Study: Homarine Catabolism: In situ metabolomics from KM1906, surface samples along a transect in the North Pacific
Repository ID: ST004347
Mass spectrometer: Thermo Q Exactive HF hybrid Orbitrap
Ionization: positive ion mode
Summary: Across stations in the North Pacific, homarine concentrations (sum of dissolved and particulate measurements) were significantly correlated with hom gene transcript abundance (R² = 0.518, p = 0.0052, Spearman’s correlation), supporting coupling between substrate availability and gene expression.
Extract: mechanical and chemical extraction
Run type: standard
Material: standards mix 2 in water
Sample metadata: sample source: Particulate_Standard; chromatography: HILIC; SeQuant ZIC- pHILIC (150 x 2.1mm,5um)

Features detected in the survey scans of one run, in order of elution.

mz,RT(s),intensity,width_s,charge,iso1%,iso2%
281.024,731,2.4e4,11,-,-,-
227.289,731,2.3e4,8,-,-,-
114.111,731,2.1e4,21,-,-,-
212.053,732,4.3e4,16,-,-,-
316.188,732,4.1e4,49,-,-,-
440.937,732,3.9e4,10,-,-,-
304.010,732,2.7e4,12,-,-,-
176.092,732,2.2e4,8,-,-,-
101.108,734,5.7e4,18,-,-,-
406.132,734,3.7e4,31,-,-,-
270.148,734,2.3e4,38,-,-,-
191.994,735,1.3e5,17,-,-,-
353.984,735,3.3e4,14,-,-,-
204.024,735,3.2e4,14,-,-,-
275.007,735,2.8e4,12,-,-,-
198.008,735,2.6e4,16,-,-,-
313.996,736,3.0e4,64,-,-,-
172.153,736,2.5e4,34,-,-,-
97.017,736,2.3e4,33,-,-,-
235.958,737,3.6e4,21,-,-,-
204.053,737,2.4e4,53,-,-,-
60.058,738,1.1e5,14,-,-,-
674.035,738,5.0e4,15,-,-,-
331.136,738,3.6e4,16,-,-,-
63.064,738,3.0e4,257,-,-,-
164.136,738,2.3e4,74,-,-,-
108.081,738,2.2e4,71,-,-,-
81.070,738,2.1e4,11,-,-,-
188.032,739,5.9e4,19,-,-,-
426.048,739,5.2e4,20,-,-,-
308.091,739,4.6e4,41,-,-,-
295.115,739,4.5e4,16,-,-,-
348.942,739,4.4e4,13,-,-,-
364.160,739,3.5e4,25,-,-,-
288.975,739,3.4e4,15,-,-,-
821.058,739,2.8e4,10,-,-,-
383.974,739,2.8e4,11,-,-,-
144.077,739,2.4e4,50,-,-,-
730.031,739,2.3e4,18,-,-,-
340.010,739,2.2e4,9,-,-,-
